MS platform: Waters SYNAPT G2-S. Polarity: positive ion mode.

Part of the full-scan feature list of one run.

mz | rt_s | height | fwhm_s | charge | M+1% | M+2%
136.049 | 584 | 4.5e2 | 125 | - | - | -
325.235 | 584 | 4.5e2 | 17 | - | - | -
141.068 | 584 | 4.3e2 | 17 | - | - | -
104.071 | 584 | 4.1e2 | 154 | - | - | -
609.358 | 589 | 1.7e3 | 12 | - | - | -
200.863 | 589 | 1.4e3 | 105 | - | - | -
383.275 | 589 | 1.4e3 | 25 | - | - | -
114.067 | 589 | 1.3e3 | 218 | - | - | -
359.105 | 589 | 1.2e3 | 40 | - | - | -
471.365 | 589 | 9.1e2 | 17 | - | - | -
353.267 | 589 | 6.8e2 | 24 | - | - | -
207.110 | 589 | 6.7e2 | 146 | - | - | -
273.132 | 589 | 3.7e2 | 20 | - | - | -
167.079 | 589 | 3.7e2 | 48 | - | - | -
168.114 | 589 | 3.0e2 | 48 | - | - | -
250.177 | 593 | 1.5e3 | 17 | - | - | -
719.527 | 593 | 6.5e2 | 62 | - | - | -
623.375 | 593 | 6.4e2 | 49 | - | - | -
411.118 | 593 | 5.0e2 | 37 | - | - | -
650.846 | 593 | 4.9e2 | 28 | - | - | -
401.143 | 593 | 4.9e2 | 130 | - | - | -
184.889 | 597 | 2.5e3 | 93 | - | - | -
327.100 | 597 | 1.7e3 | 25 | - | - | -
473.300 | 597 | 7.4e2 | 45 | - | - | -
637.391 | 597 | 7.0e2 | 15 | - | - | -
343.073 | 597 | 6.5e2 | 20 | - | - | -
178.134 | 597 | 4.4e2 | 97 | - | - | -
121.040 | 597 | 3.6e2 | 158 | - | - | -
605.384 | 597 | 3.5e2 | 37 | - | - | -
395.085 | 597 | 3.1e2 | 20 | - | - | -
495.327 | 601 | 8.6e2 | 24 | - | - | -
268.850 | 601 | 7.5e2 | 93 | - | - | -
399.246 | 601 | 4.7e2 | 106 | - | - | -
152.022 | 601 | 4.7e2 | 97 | - | - | -
287.147 | 601 | 4.5e2 | 28 | - | - | -
166.135 | 601 | 2.9e2 | 105 | - | - | -
466.319 | 604 | 2.0e3 | 20 | - | - | -
301.075 | 604 | 1.9e3 | 235 | - | - | -
377.209 | 604 | 1.6e3 | 17 | - | - | -
213.146 | 604 | 1.2e3 | 250 | - | - | -
176.119 | 604 | 8.4e2 | 133 | - | - | -
218.108 | 604 | 8.3e2 | 28 | - | - | -
224.030 | 604 | 8.0e2 | 110 | - | - | -
761.565 | 604 | 5.6e2 | 102 | - | - | -
193.133 | 604 | 4.6e2 | 25 | - | - | -
651.404 | 604 | 4.6e2 | 20 | - | - | -
313.163 | 604 | 4.2e2 | 49 | - | - | -
191.130 | 604 | 4.1e2 | 53 | - | - | -
815.708 | 604 | 3.7e2 | 49 | - | - | -
280.096 | 604 | 3.5e2 | 45 | - | - | -
359.202 | 604 | 2.8e2 | 25 | - | - | -
171.150 | 609 | 1.9e3 | 258 | - | - | -
382.315 | 609 | 6.6e2 | 206 | - | - | -
402.354 | 609 | 4.9e2 | 73 | - | - | -
277.104 | 609 | 4.0e2 | 122 | - | - | -
540.800 | 609 | 3.5e2 | 105 | - | - | -
692.832 | 609 | 3.0e2 | 45 | - | - | -
261.131 | 613 | 1.4e3 | 230 | - | - | -
363.251 | 613 | 9.1e2 | 21 | - | - | -
352.102 | 613 | 5.2e2 | 169 | - | - | -
831.679 | 613 | 5.1e2 | 57 | - | - | -
269.208 | 613 | 4.4e2 | 17 | - | - | -
401.209 | 613 | 4.2e2 | 57 | - | - | -
133.077 | 613 | 3.6e2 | 73 | - | - | -
339.287 | 617 | 1.9e3 | 20 | - | - | -
284.296 | 617 | 1.4e3 | 21 | - | - | -
336.837 | 617 | 6.2e2 | 113 | - | - | -
329.193 | 617 | 6.1e2 | 52 | - | - | -
151.097 | 617 | 4.4e2 | 45 | - | - | -
270.977 | 617 | 4.2e2 | 145 | - | - | -
724.778 | 617 | 4.1e2 | 166 | - | - | -
308.206 | 617 | 3.8e2 | 105 | - | - | -
174.103 | 617 | 2.9e2 | 158 | - | - | -
350.253 | 621 | 6.5e2 | 90 | - | - | -
137.071 | 621 | 4.2e2 | 82 | - | - | -
195.124 | 621 | 3.9e2 | 45 | - | - | -
299.182 | 621 | 2.8e2 | 33 | - | - | -
529.366 | 626 | 1.4e3 | 28 | - | - | -
349.271 | 626 | 1.1e3 | 24 | - | - | -
125.071 | 626 | 7.0e2 | 178 | - | - | -
320.863 | 626 | 6.8e2 | 93 | - | - | -
420.886 | 626 | 6.2e2 | 72 | - | - | -
164.119 | 626 | 5.7e2 | 102 | - | - | -
430.389 | 626 | 5.5e2 | 246 | - | - | -
333.334 | 626 | 4.5e2 | 166 | - | - | -
706.509 | 626 | 3.8e2 | 17 | - | - | -
388.852 | 626 | 3.6e2 | 40 | - | - | -
284.817 | 626 | 2.7e2 | 40 | - | - | -
838.833 | 626 | 2.6e2 | 32 | - | - | -
148.113 | 629 | 1.1e3 | 267 | - | - | -
422.880 | 629 | 2.7e2 | 37 | - | - | -
257.136 | 633 | 1.6e3 | 223 | - | - | -
318.123 | 633 | 4.7e2 | 97 | - | - | -
413.323 | 633 | 4.5e2 | 149 | - | - | -
708.802 | 633 | 4.2e2 | 52 | - | - | -
720.524 | 633 | 3.9e2 | 20 | - | - | -
347.130 | 633 | 3.9e2 | 117 | - | - | -
376.259 | 633 | 3.1e2 | 40 | - | - | -
760.817 | 633 | 2.8e2 | 28 | - | - | -
705.507 | 638 | 6.1e2 | 37 | - | - | -
